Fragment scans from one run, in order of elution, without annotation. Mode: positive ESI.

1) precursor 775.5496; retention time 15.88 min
peak_mz	RA
95.0851	9.0
115.0790	10.4
117.0911	7.8
145.1042	12.2
184.0756	13.3
185.0445	10.0
219.2152	9.9
276.2342	7.9
299.0549	8.6
301.2497	9.4
311.2577	7.6
312.2372	9.6
337.2668	11.9
355.0613	8.2
401.2693	31.6
402.2679	9.3
495.2905	100.0
496.2891	26.1
521.3079	58.0
522.3110	16.6
675.5907	9.3

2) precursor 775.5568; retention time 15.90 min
peak_mz	RA
157.1181	9.6
283.1239	10.4
355.0712	35.9
401.2646	100.0
402.2668	19.9
429.0829	13.8
473.3088	25.0
493.2794	12.8
495.2882	69.8
496.2995	12.9
497.3044	28.7
519.2897	11.7
521.3096	24.9
522.3024	9.9
523.3052	14.3
773.5499	11.4

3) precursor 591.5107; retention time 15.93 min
peak_mz	RA
95.0881	8.3
107.0885	10.3
109.1018	13.1
121.1038	9.8
133.1022	7.2
135.1183	16.2
137.1345	7.3
147.1193	9.5
149.1334	9.8
173.1338	13.9
187.1456	7.5
239.2398	10.0
243.2122	19.0
257.2473	8.6
261.2205	48.4
262.2263	9.4
313.2735	100.0
314.2765	28.1
317.2498	8.5
335.2580	77.1
336.2613	21.6
573.4908	12.2

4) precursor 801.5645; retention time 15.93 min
peak_mz	RA
115.0350	11.6
117.0907	17.2
151.0781	12.0
239.1025	19.8
337.2799	25.8
520.3011	16.9
521.3051	100.0
522.3159	24.2
523.3277	19.8

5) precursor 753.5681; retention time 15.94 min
peak_mz	RA
109.0998	4.8
117.0895	4.0
119.0869	6.9
123.1171	4.3
133.1016	4.8
149.1371	4.5
177.1664	4.1
213.1305	3.7
239.2377	6.2
243.2111	7.2
261.2259	15.4
262.2251	9.6
313.2729	100.0
314.2773	19.7
315.2871	7.1
317.2414	4.6
335.2134	4.0
335.2594	50.5
336.2629	16.0
342.2728	3.6
573.4901	14.5
643.4301	8.0

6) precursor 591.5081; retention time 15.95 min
peak_mz	RA
95.0879	15.9
109.1019	11.2
121.1018	11.9
131.0868	7.1
135.1193	11.5
147.1191	8.8
149.1335	12.1
161.1365	6.6
163.1493	10.0
173.1345	9.4
187.1494	6.8
239.2390	9.0
243.2110	11.6
257.2473	8.3
261.2230	57.6
262.2247	10.8
313.2743	100.0
314.2774	24.1
317.2475	6.6
335.2580	69.3
336.2612	14.8
573.4855	9.7

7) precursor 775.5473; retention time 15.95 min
peak_mz	RA
127.0403	3.4
185.0463	3.8
203.0520	4.0
239.2385	5.6
261.2235	3.7
263.2451	3.3
313.2754	13.2
314.2710	3.5
335.2564	8.6
336.2637	3.4
337.2736	7.9
497.3086	83.8
498.3145	27.6
499.3110	4.4
519.2918	100.0
520.2961	34.6
521.2916	3.7
522.2988	3.4

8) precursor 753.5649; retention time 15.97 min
peak_mz	RA
107.0856	8.5
109.1042	7.8
121.1019	8.2
122.1081	5.5
123.1157	6.7
147.1143	6.3
149.1324	9.4
173.1396	11.7
187.1593	6.3
239.2384	13.0
240.2419	5.7
257.2475	5.5
261.2222	28.0
262.2282	5.0
313.2209	6.6
313.2744	100.0
314.2794	24.0
335.2579	70.8
336.2620	7.5
573.4901	10.2
643.4619	6.2
647.4177	7.6

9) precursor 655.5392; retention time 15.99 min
peak_mz	RA
95.0843	10.0
106.0509	25.9
109.1014	7.4
145.0612	100.0
163.0703	8.6
233.2261	24.9
251.2391	63.0
252.2418	13.8
280.2636	83.3
281.2608	8.9
298.2766	13.4
308.2611	54.8
309.2460	9.0
326.2686	28.0
327.2756	7.6
330.2644	8.8
367.3013	7.0
395.2912	37.3
396.2962	12.3
413.3007	27.0
414.3083	7.4
655.5399	9.2

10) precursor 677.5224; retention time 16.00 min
peak_mz	RA
108.0863	14.4
128.0333	26.8
145.0648	15.6
347.1386	13.7
348.2539	23.9
417.2794	46.2
435.2812	89.5
436.2828	34.8
563.4245	16.8
590.4777	100.0
591.4698	40.8
615.4902	15.7
641.5991	14.9
659.4962	41.9
660.5038	40.5

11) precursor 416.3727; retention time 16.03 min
peak_mz	RA
91.0541	10.4
97.0344	5.2
110.0756	4.2
119.0864	14.6
123.0816	7.7
150.0659	8.5
151.0769	100.0
152.0797	14.6
163.0734	5.7
164.0842	4.9
177.0801	4.4
190.9996	4.3
191.1061	22.7
205.1228	6.7

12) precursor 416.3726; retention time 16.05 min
peak_mz	RA
123.0833	4.7
135.0807	3.7
150.0682	21.1
151.0768	100.0
152.0821	13.9
164.0859	4.0
177.0929	5.9
191.1080	29.6
192.1107	4.8
205.1206	3.7

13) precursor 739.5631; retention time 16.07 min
peak_mz	RA
97.1021	10.2
289.2214	12.4
304.2639	73.9
306.2785	29.4
337.2771	24.6
461.2901	100.0
462.2852	44.3
515.3633	10.2
627.4441	16.9
628.4543	10.2
629.4822	17.3
630.4870	10.9
637.5230	27.7

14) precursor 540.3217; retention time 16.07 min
peak_mz	RA
97.1058	5.4
178.9765	6.5
223.0070	5.8
237.9989	5.5
252.2720	30.2
254.2542	5.8
256.2641	6.2
263.2562	8.0
264.9760	6.9
270.2803	38.1
281.2935	11.7
282.2814	100.0
283.2840	30.1
284.2905	11.4
299.3094	12.4
300.3227	5.7
311.2944	8.6
335.1778	5.5
371.1835	5.2
481.2851	5.9
506.5244	6.0
524.5027	22.4

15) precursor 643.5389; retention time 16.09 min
peak_mz	RA
121.1012	52.0
145.1053	71.6
175.1501	100.0
240.1488	52.0
323.2578	77.7
479.2335	62.8

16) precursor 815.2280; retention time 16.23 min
peak_mz	RA
167.0578	40.4
221.0914	8.5
225.0448	31.2
239.0950	52.8
240.0998	7.7
281.0511	14.6
285.0124	27.9
286.0089	6.6
299.0622	73.6
300.0635	23.0
301.0605	13.2
341.0204	6.8
344.9782	7.8
355.0690	100.0
356.0720	24.2
357.0676	24.2
359.0290	27.7
360.0292	8.7
373.0767	11.2
415.0370	15.4
418.9933	14.7
429.0965	6.6

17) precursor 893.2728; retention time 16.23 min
peak_mz	RA
149.0449	7.2
167.0578	19.4
223.0653	20.5
225.0467	9.3
239.0963	22.0
281.0511	10.7
285.0104	21.9
299.0619	45.3
300.0611	10.3
341.0193	8.5
355.0704	100.0
356.0705	32.3
357.0721	16.8
359.0284	43.8
360.0321	11.6
361.0278	8.3
371.1013	17.6
372.1007	7.3
373.0819	14.9
415.0340	8.9
429.0895	19.5
430.0882	9.6

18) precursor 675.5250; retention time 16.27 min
peak_mz	RA
95.0923	4.8
124.0847	5.0
125.0240	7.4
157.1109	6.1
277.2690	4.5
295.2562	7.8
321.1742	5.2
321.2390	18.6
377.2698	100.0
378.2567	12.8
378.2862	6.2
672.5262	14.6
673.5242	7.6

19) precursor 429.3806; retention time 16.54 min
peak_mz	RA
135.0819	3.3
136.0879	3.2
137.0969	6.0
149.0976	10.2
163.1131	14.2
164.0853	12.0
164.1177	3.2
165.0924	100.0
166.0955	8.6
175.1131	5.0
176.0845	3.4
177.0931	19.2
191.1083	15.5
201.1276	4.0
205.1244	24.7
206.1272	4.9
219.1413	9.0
233.1549	4.0

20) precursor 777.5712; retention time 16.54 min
peak_mz	RA
162.0168	19.0
197.1126	17.4
203.0580	24.0
327.0952	18.1
355.0635	19.8
497.3053	92.8
498.3008	27.7
521.3071	100.0
522.3173	19.8
775.4417	19.6

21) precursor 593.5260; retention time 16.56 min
peak_mz	RA
95.0880	5.7
109.1030	7.8
123.1177	15.0
137.1304	8.8
147.1151	4.6
149.0930	5.4
163.1334	4.5
175.1508	6.0
245.2311	6.6
257.2496	5.6
263.2375	12.6
271.0086	4.9
293.1368	6.1
310.3123	9.1
311.2491	4.3
311.2953	5.1
313.2739	100.0
314.2811	19.4
337.2727	75.0
338.2789	19.8
575.4937	13.0
576.4957	5.2

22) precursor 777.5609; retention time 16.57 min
peak_mz	RA
95.0856	1.5
109.1014	0.9
115.0444	1.3
153.0578	0.8
161.1413	0.9
175.1487	0.9
179.1900	1.1
185.0437	1.9
233.1196	0.8
239.2457	1.9
243.0826	1.2
313.2685	1.9
314.2805	1.7
337.2810	1.5
475.3312	0.9
497.3085	13.0
498.3099	4.3
499.3297	1.4
521.3137	14.1
522.3059	3.6
523.3133	1.1
777.5502	100.0

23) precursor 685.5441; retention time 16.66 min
peak_mz	RA
169.0269	8.5
187.1416	6.7
321.2443	5.8
323.2599	18.3
331.2667	7.2
385.2698	20.4
573.4783	9.2
574.4933	5.4
575.4980	24.7
576.4504	6.4
576.5082	10.7
622.4870	7.1
625.5058	11.3
682.5004	7.6
683.5172	17.7
685.5354	100.0

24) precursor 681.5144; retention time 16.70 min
peak_mz	RA
109.1034	3.9
113.0624	3.6
125.0244	6.2
135.1245	4.2
185.1339	3.6
317.2523	4.5
321.2420	6.0
401.2664	100.0
402.2685	29.3
405.2923	4.8
681.5084	75.1

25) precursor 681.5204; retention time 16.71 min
peak_mz	RA
401.2678	100.0
402.2707	24.7

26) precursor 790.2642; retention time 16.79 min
peak_mz	RA
167.0568	25.1
223.0646	25.9
225.0406	20.5
237.0798	100.0
238.0829	16.0
239.0736	8.7
281.0493	11.4
285.0140	20.7
286.0134	8.3
299.0657	80.0
300.0648	14.8
301.0629	17.7
355.0694	87.9
356.0712	22.9
357.0676	18.7
359.0257	50.9
360.0276	24.5
361.0363	10.5
371.1047	27.6
373.0868	10.1
415.0385	11.2
429.0949	12.9

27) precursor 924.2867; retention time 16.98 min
peak_mz	RA
167.0557	9.6
223.0631	24.3
225.0435	13.3
239.0919	8.1
281.0506	10.6
285.0057	16.6
297.0822	14.5
299.0620	31.6
300.0565	7.4
355.0705	100.0
356.0714	29.2
357.0711	19.2
359.0291	51.7
360.0323	9.5
371.1031	41.3
372.1044	9.0
373.0840	11.4
429.0906	30.1
430.0898	14.8
445.1232	18.7
446.1169	6.1
922.0050	8.5

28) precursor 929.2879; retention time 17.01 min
peak_mz	RA
167.0605	17.2
223.0683	23.1
225.0561	14.6
285.0149	25.6
297.0918	12.6
299.0706	39.6
300.0702	23.6
301.0644	20.4
355.0763	100.0
356.0776	63.8
357.0743	74.4
358.0749	26.7
359.0345	56.2
360.0363	33.9
361.0314	23.4
371.1077	24.5
372.1147	22.8
373.1031	31.2
429.0969	38.8
430.0999	28.1
431.0986	24.5
432.0963	17.6

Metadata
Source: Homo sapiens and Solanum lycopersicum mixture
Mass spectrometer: maXis
Extract: 70/30 methanol/water, SPE Oasis HLB
Material: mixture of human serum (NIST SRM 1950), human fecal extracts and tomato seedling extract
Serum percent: 0
Data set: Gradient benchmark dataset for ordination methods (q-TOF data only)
